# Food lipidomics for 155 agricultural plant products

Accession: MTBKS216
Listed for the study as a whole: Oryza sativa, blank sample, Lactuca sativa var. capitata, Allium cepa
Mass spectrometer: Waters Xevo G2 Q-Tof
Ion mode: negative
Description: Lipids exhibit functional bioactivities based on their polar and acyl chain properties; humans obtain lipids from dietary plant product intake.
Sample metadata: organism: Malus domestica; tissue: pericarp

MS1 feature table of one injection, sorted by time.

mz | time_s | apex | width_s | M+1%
1099.645 | 143 | 4.5e2 | 8 | -
1017.618 | 143 | 3.4e2 | 6 | -
995.653 | 144 | 4.9e2 | 7 | -
1011.641 | 144 | 4.4e2 | 7 | 63
1003.603 | 144 | 4.1e2 | 7 | -
1002.618 | 144 | 3.0e2 | 4 | -
1463.007 | 144 | 2.0e2 | 7 | -
1101.662 | 145 | 5.1e2 | 8 | -
575.303 | 145 | 2.5e2 | 8 | -
539.318 | 145 | 1.7e2 | 7 | -
617.194 | 146 | 2.4e2 | 6 | -
1458.970 | 146 | 2.4e2 | 6 | -
574.402 | 147 | 2.7e2 | 6 | -
299.207 | 147 | 3.8e2 | 3 | -
177.905 | 148 | 2.4e2 | 2 | -
160.844 | 148 | 1.6e2 | 4 | -
195.810 | 149 | 5.8e2 | 5 | -
199.808 | 149 | 3.7e2 | 5 | -
458.358 | 149 | 2.4e2 | 4 | -
457.368 | 150 | 4.2e2 | 2 | -
223.902 | 150 | 2.3e2 | 4 | -
1297.769 | 150 | 1.5e2 | 4 | -
126.950 | 150 | 2.5e2 | 3 | -
144.883 | 150 | 2.7e2 | 2 | -
320.718 | 150 | 2.6e2 | 3 | -
255.819 | 150 | 1.6e2 | 2 | -
101.931 | 150 | 1.7e2 | 5 | -
121.042 | 150 | 1.4e2 | 2 | -
235.920 | 150 | 1.1e2 | 2 | -
217.989 | 151 | 1.2e2 | 2 | -
142.883 | 151 | 2.9e2 | 6 | -
331.950 | 151 | 2.0e2 | 4 | -
619.403 | 151 | 5.3e2 | 1 | -
221.900 | 151 | 4.5e2 | 5 | -
116.931 | 152 | 1.3e2 | 4 | -
289.015 | 152 | 3.0e2 | 3 | -
695.459 | 152 | 1.7e2 | 1 | -
653.368 | 152 | 2.3e2 | 2 | -
680.384 | 152 | 2.2e2 | 3 | -
134.038 | 152 | 1.6e2 | 2 | -
109.042 | 153 | 4.3e2 | 3 | -
187.939 | 153 | 1.2e2 | 1 | -
441.345 | 153 | 3.0e2 | 3 | -
1252.770 | 153 | 1.4e2 | 3 | -
221.845 | 153 | 4.6e2 | 1 | -
177.907 | 153 | 4.4e2 | 2 | -
255.820 | 153 | 1.8e2 | 1 | -
122.036 | 154 | 2.0e2 | 3 | -
142.882 | 154 | 2.6e2 | 1 | -
454.346 | 154 | 1.7e2 | 2 | -
177.916 | 155 | 1.1e2 | 2 | -
653.367 | 155 | 3.4e2 | 2 | -
778.229 | 155 | 2.4e2 | 2 | -
101.938 | 155 | 1.9e2 | 4 | -
107.025 | 156 | 2.0e2 | 2 | -
149.037 | 156 | 1.1e2 | 2 | -
780.236 | 156 | 3.2e2 | 2 | -
123.057 | 156 | 2.9e2 | 3 | -
219.846 | 156 | 2.8e2 | 3 | -
182.841 | 156 | 2.3e2 | 1 | -
144.924 | 156 | 2.0e2 | 2 | -
99.926 | 156 | 1.2e2 | 1 | -
134.019 | 156 | 4.8e2 | 2 | -
148.054 | 156 | 1.3e2 | 4 | -
124.049 | 157 | 1.5e2 | 6 | -
116.025 | 157 | 1.1e2 | 2 | -
177.912 | 157 | 3.0e2 | 1 | -
221.904 | 157 | 4.3e2 | 3 | -
322.721 | 157 | 3.0e2 | 4 | -
289.022 | 157 | 2.8e2 | 4 | -
121.026 | 157 | 1.2e2 | 2 | -
456.362 | 157 | 4.8e2 | 2 | -
324.713 | 157 | 3.2e2 | 2 | -
521.320 | 157 | 1.9e2 | 2 | -
197.810 | 158 | 5.5e2 | 2 | -
159.981 | 158 | 1.9e2 | 2 | -
107.025 | 158 | 1.2e2 | 2 | -
320.720 | 158 | 5.1e2 | 8 | -
199.810 | 158 | 3.0e2 | 4 | -
603.408 | 159 | 4.6e2 | 3 | -
553.271 | 159 | 1.9e2 | 2 | -
224.906 | 159 | 1.2e2 | 3 | -
605.402 | 159 | 1.2e2 | 2 | -
191.021 | 159 | 2.1e2 | 2 | -
1252.782 | 160 | 5.4e2 | 1 | -
101.936 | 160 | 3.8e2 | 3 | -
331.948 | 160 | 3.6e2 | 3 | -
483.308 | 160 | 3.0e2 | 2 | -
381.173 | 160 | 1.5e2 | 2 | -
180.835 | 160 | 4.3e2 | 2 | -
138.020 | 160 | 1.6e2 | 4 | -
1253.795 | 160 | 1.5e2 | 2 | -
380.165 | 161 | 4.0e2 | 3 | -
493.345 | 161 | 2.8e2 | 4 | -
379.168 | 161 | 4.6e2 | 3 | -
142.882 | 162 | 2.5e2 | 2 | -
669.437 | 162 | 1.7e2 | 2 | -
147.034 | 162 | 5.3e2 | 1 | -
159.980 | 162 | 3.9e2 | 2 | -
223.898 | 162 | 3.2e2 | 2 | -
455.352 | 162 | 4.1e2 | 3 | -
967.563 | 162 | 1.0e2 | 3 | -
182.836 | 163 | 2.6e2 | 2 | -
617.383 | 163 | 2.4e2 | 6 | -
603.423 | 163 | 1.7e2 | 2 | -
221.838 | 163 | 1.7e2 | 3 | -
134.039 | 163 | 1.6e2 | 2 | -
195.810 | 163 | 5.5e2 | 2 | -
177.911 | 163 | 2.5e2 | 2 | -
118.922 | 163 | 9.9e1 | 3 | -
215.934 | 163 | 2.2e2 | 2 | -
142.889 | 163 | 1.7e2 | 2 | -
115.007 | 164 | 5.9e2 | 2 | -
322.709 | 164 | 2.8e2 | 5 | -
167.875 | 164 | 1.8e2 | 1 | -
195.816 | 164 | 5.1e2 | 2 | -
299.201 | 164 | 2.1e2 | 5 | -
320.714 | 164 | 3.0e2 | 3 | -
289.023 | 164 | 1.3e2 | 3 | -
107.028 | 165 | 3.6e2 | 3 | -
235.916 | 165 | 9.9e1 | 2 | -
101.933 | 165 | 1.2e2 | 4 | -
1252.763 | 165 | 2.0e2 | 2 | -
313.275 | 165 | 1.8e2 | 2 | -
222.915 | 165 | 1.1e2 | 3 | -
1297.784 | 166 | 3.2e2 | 2 | -
221.844 | 166 | 1.8e2 | 3 | -
109.041 | 166 | 5.6e2 | 3 | -
197.808 | 166 | 5.2e2 | 2 | -
160.847 | 166 | 1.4e2 | 3 | -
160.841 | 166 | 1.1e2 | 4 | -
1251.777 | 167 | 5.5e2 | 3 | -
853.562 | 167 | 2.7e2 | 1 | -
134.895 | 167 | 1.5e2 | 3 | -
255.820 | 167 | 1.4e2 | 3 | -
499.365 | 167 | 4.2e2 | 1 | -
121.037 | 167 | 4.2e2 | 2 | -
99.926 | 167 | 2.6e2 | 3 | -
324.711 | 167 | 2.0e2 | 3 | -
232.940 | 167 | 1.7e2 | 2 | -
227.939 | 168 | 1.8e2 | 2 | -
130.040 | 168 | 1.3e2 | 3 | -
709.485 | 168 | 1.1e2 | 2 | -
219.849 | 168 | 4.6e2 | 2 | -
455.353 | 168 | 3.2e2 | 2 | 25
159.977 | 168 | 2.5e2 | 1 | -
130.044 | 169 | 1.5e2 | 3 | -
219.845 | 169 | 5.0e2 | 6 | -
455.366 | 169 | 2.0e2 | 2 | -
257.822 | 169 | 2.6e2 | 3 | -
135.055 | 169 | 1.4e2 | 2 | -
322.717 | 170 | 2.5e2 | 5 | -
525.383 | 170 | 4.2e2 | 3 | -
199.804 | 170 | 3.9e2 | 6 | -
136.054 | 170 | 1.0e2 | 2 | -
195.810 | 171 | 5.8e2 | 3 | -
121.039 | 171 | 2.0e2 | 2 | -
142.882 | 171 | 1.7e2 | 5 | -
137.035 | 171 | 1.0e2 | 2 | -
162.840 | 171 | 2.8e2 | 6 | -
647.402 | 171 | 2.7e2 | 3 | -
725.491 | 171 | 1.6e2 | 4 | -
160.840 | 171 | 1.2e2 | 1 | -
200.859 | 171 | 2.1e2 | 4 | -
134.038 | 171 | 1.6e2 | 4 | -
1236.768 | 172 | 1.9e2 | 2 | -
107.028 | 172 | 1.6e2 | 4 | -
182.837 | 172 | 1.8e2 | 3 | -
142.877 | 172 | 1.4e2 | 3 | -
288.755 | 172 | 1.2e2 | 3 | -
499.365 | 172 | 4.7e2 | 3 | -
221.905 | 172 | 4.2e2 | 4 | -
136.052 | 172 | 2.3e2 | 2 | -
1237.789 | 172 | 1.4e2 | 4 | -
277.216 | 174 | 4.9e2 | 3 | -
119.025 | 174 | 1.1e2 | 6 | -
219.845 | 174 | 2.5e2 | 2 | -
200.861 | 174 | 2.0e2 | 3 | -
116.925 | 174 | 1.2e2 | 4 | -
221.899 | 175 | 3.1e2 | 2 | -
134.896 | 175 | 1.5e2 | 3 | -
195.811 | 175 | 5.5e2 | 3 | -
322.710 | 175 | 3.4e2 | 5 | -
177.909 | 175 | 3.3e2 | 3 | -
199.808 | 175 | 2.9e2 | 4 | -
187.944 | 175 | 1.1e2 | 2 | -
926.702 | 176 | 1.4e2 | 5 | -
318.717 | 176 | 1.5e2 | 2 | -
805.507 | 176 | 3.5e2 | 4 | -
106.041 | 176 | 2.9e2 | 2 | -
341.268 | 176 | 2.2e2 | 3 | -
134.018 | 177 | 3.7e2 | 2 | -
774.491 | 177 | 1.3e2 | 3 | -
1281.784 | 177 | 3.3e2 | 3 | -
115.921 | 177 | 2.4e2 | 2 | -
691.428 | 177 | 1.2e2 | 2 | -
122.033 | 177 | 1.2e2 | 2 | -
868.510 | 178 | 2.1e2 | 2 | -
593.411 | 178 | 1.7e2 | 4 | -
1283.761 | 178 | 1.4e2 | 2 | -
